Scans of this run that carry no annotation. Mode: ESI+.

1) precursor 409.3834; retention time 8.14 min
        Mass     I(rel) %
-------------------------
     81.0703           48
     95.0858          100
    107.0856           27
    109.1013           67
    121.1012           35
    123.1168           32
    135.1166           25
    137.1323           61
    149.1322           23
    229.1944           22

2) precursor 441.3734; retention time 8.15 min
        Mass     I(rel) %
-------------------------
     81.0704           64
     95.0859           94
    107.0858           61
    109.1014          100
    121.1014           55
    123.1170           49
    133.1011           45
    135.1169           58
    149.1324           45
    441.3711           47

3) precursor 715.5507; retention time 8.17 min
        Mass     I(rel) %
-------------------------
    361.2719            5
    377.2670          100
    378.2703           33
    715.5495           15

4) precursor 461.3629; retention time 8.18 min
        Mass     I(rel) %
-------------------------
     55.0550           36
     69.0705          100
     81.0704           84
     83.0860           68
     95.0860           78
     97.1016           45
    109.1013           44
    137.0597           40
    139.0753           45
    165.0910           80

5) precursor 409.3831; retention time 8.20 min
        Mass     I(rel) %
-------------------------
     69.0704           28
     81.0703           63
     95.0858          100
    107.0857           38
    109.1013           80
    121.1012           50
    123.1169           41
    135.1167           39
    137.1323           54
    149.1323           28

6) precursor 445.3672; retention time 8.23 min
        Mass     I(rel) %
-------------------------
     69.0704           17
     81.0703            8
     83.0859           11
     95.0857            9
    109.1014            7
    164.0830           13
    165.0908          100
    177.0910            7
    191.1065            7
    205.1222           10

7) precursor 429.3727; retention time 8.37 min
        Mass     I(rel) %
-------------------------
     57.0706           17
     71.0861           14
     95.0858           11
    149.0962           11
    163.1115           17
    165.0910          100
    177.0909           14
    191.1065           14
    205.1223           13
    311.2938            9

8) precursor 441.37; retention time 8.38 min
        Mass     I(rel) %
-------------------------
     81.0703           57
     95.0858          100
    107.0858           62
    109.1013           89
    121.1013           66
    123.1169           40
    135.1169           60
    149.1323           41
    191.1792           39
    441.3717           98

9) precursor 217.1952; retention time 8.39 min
        Mass     I(rel) %
-------------------------
     81.0704           21
     95.0859           74
    105.0702           19
    107.0859           36
    109.1015           57
    121.1014           40
    123.1170           23
    147.1168           37
    161.1325           62
    217.1951          100

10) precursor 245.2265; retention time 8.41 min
        Mass     I(rel) %
-------------------------
     95.0859           48
    107.0858           49
    109.1015           40
    121.1014           46
    123.1170           37
    135.1168           36
    137.1326           37
    175.1481           52
    189.1638           34
    245.2264          100

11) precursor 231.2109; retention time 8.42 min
        Mass     I(rel) %
-------------------------
     81.0705           28
     95.0860           43
    107.0859           35
    109.1015           38
    121.1014           50
    123.1172           35
    135.1170           33
    161.1326           39
    175.1483           40
    231.2108          100

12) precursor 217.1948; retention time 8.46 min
        Mass     I(rel) %
-------------------------
     81.0702           23
     95.0858           68
    107.0856           43
    109.1013           54
    119.0856           23
    121.1011           43
    123.1167           26
    147.1165           45
    161.1322           64
    217.1947          100

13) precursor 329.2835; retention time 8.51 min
        Mass     I(rel) %
-------------------------
     95.0858           56
    107.0857           56
    109.1013          100
    119.0856           44
    121.1012           62
    123.1168           49
    133.1010           50
    135.1167           43
    175.1479           70
    189.1635           72

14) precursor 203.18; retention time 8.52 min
        Mass     I(rel) %
-------------------------
     95.0858           31
    105.0701           21
    107.0858           15
    109.1013           25
    119.0856           32
    121.1012           19
    133.1010           34
    147.1166           66
    161.1323           24
    203.1792          100

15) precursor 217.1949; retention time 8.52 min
        Mass     I(rel) %
-------------------------
     93.0702           24
     95.0859           59
    107.0857           48
    109.1014           67
    121.1013           64
    123.1169           31
    135.1167           34
    147.1167           69
    161.1323           54
    217.1949          100

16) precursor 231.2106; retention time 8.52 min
        Mass     I(rel) %
-------------------------
     81.0704           25
     95.0858           52
    107.0858           39
    109.1014           62
    121.1013           73
    123.1169           68
    135.1168           46
    161.1324           33
    175.1482           21
    231.2106          100

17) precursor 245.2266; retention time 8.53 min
        Mass     I(rel) %
-------------------------
     81.0704           56
     95.0860           86
    107.0859          100
    109.1015           86
    121.1014           99
    123.1171           86
    135.1169           95
    137.1326           78
    149.1327           52
    245.2267           96

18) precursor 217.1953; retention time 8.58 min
        Mass     I(rel) %
-------------------------
     81.0704           26
     95.0859           61
    107.0858           44
    109.1014           74
    121.1013           71
    123.1169           30
    135.1168           32
    147.1167           83
    161.1324           63
    217.1951          100

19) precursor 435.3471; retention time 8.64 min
        Mass     I(rel) %
-------------------------
     93.0703           18
    105.0700            6
    107.0858           38
    121.0650           11
    133.1012           49
    135.1168           17
    153.0542            6
    161.0960           52
    179.1066          100
    180.1103            6

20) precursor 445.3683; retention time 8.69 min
        Mass     I(rel) %
-------------------------
     57.0706           55
     69.0705           75
     71.0861           36
     81.0704           43
     83.0860           57
     95.0858           47
     97.1015           43
    109.1014           28
    139.0753          100
    165.0909           33

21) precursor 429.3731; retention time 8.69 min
        Mass     I(rel) %
-------------------------
     57.0706           31
     69.0705           26
     71.0862           28
     81.0704           35
     95.0859           40
    109.1016           20
    163.1118           20
    165.0910          100
    175.1117           24
    311.2943           23

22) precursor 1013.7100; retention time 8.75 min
        Mass     I(rel) %
-------------------------
    912.6511           38
    913.6542           33
    940.6462           71
    941.6490           72
    942.6489           10
    984.7080           24
    985.7114           27
    994.6943           10
    995.6947           11
   1013.7062          100

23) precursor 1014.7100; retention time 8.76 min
        Mass     I(rel) %
-------------------------
    912.6635            7
    913.6543           52
    914.6562           26
    941.6495          100
    942.6515           50
    985.7111           34
    986.7142           23
    995.6982           15
    996.7021            9
   1014.7100           85

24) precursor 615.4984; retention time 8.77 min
        Mass     I(rel) %
-------------------------
     67.0548           60
     69.0704           65
     81.0704          100
     89.0601           60
     93.0702           60
     95.0859           97
    107.0857           58
    109.1014           59
    119.0857           55
    121.1013           57

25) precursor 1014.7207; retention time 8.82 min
        Mass     I(rel) %
-------------------------
    687.5412           10
    914.6674           42
    915.6719           34
    942.6619           82
    943.6650           75
    986.7246           28
    987.7292           30
    996.7064           11
    997.7172           13
   1014.7195          100

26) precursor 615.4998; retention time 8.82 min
        Mass     I(rel) %
-------------------------
     67.0548           65
     69.0705           54
     81.0704          100
     83.0861           51
     93.0703           59
     95.0859           98
    107.0858           51
    109.1014           57
    119.0857           51
    121.1012           52

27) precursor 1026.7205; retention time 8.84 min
        Mass     I(rel) %
-------------------------
    926.6673           50
    927.6705           44
    954.6625           92
    955.6655           97
    956.6675           14
    998.7234           31
    999.7288           35
   1008.7083           13
   1009.7114           16
   1026.7198          100

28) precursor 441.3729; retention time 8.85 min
        Mass     I(rel) %
-------------------------
     69.0705           35
     81.0703           46
     95.0859          100
    107.0858           50
    109.1014           91
    121.1013           63
    123.1169           52
    133.1011           39
    135.1168           46
    137.1324           52

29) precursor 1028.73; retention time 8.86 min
        Mass     I(rel) %
-------------------------
    927.6686           53
    928.6718           27
    954.6625            8
    955.6634          100
    956.6663           57
    999.7264           38
   1000.7291           22
   1009.7108           16
   1010.7136           10
   1028.7234           82

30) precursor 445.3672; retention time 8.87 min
        Mass     I(rel) %
-------------------------
     57.0706           57
     69.0705           73
     71.0861           39
     83.0861           52
     95.0859           40
     97.1016           44
    139.0754           77
    165.0911           42
    177.0910          100
    179.0703           77

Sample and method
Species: Euphorbiaceae
Instrument: Q-Exactive Plus
Preparation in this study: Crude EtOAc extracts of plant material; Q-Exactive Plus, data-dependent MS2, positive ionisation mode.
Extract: ethyl acetate
Material: plant crude extract
Method: Q-Exactive Plus, ddMS2, positive mode
Setting: New Caledonia
Dataset: New Caledonian Euphorbiaceae part1
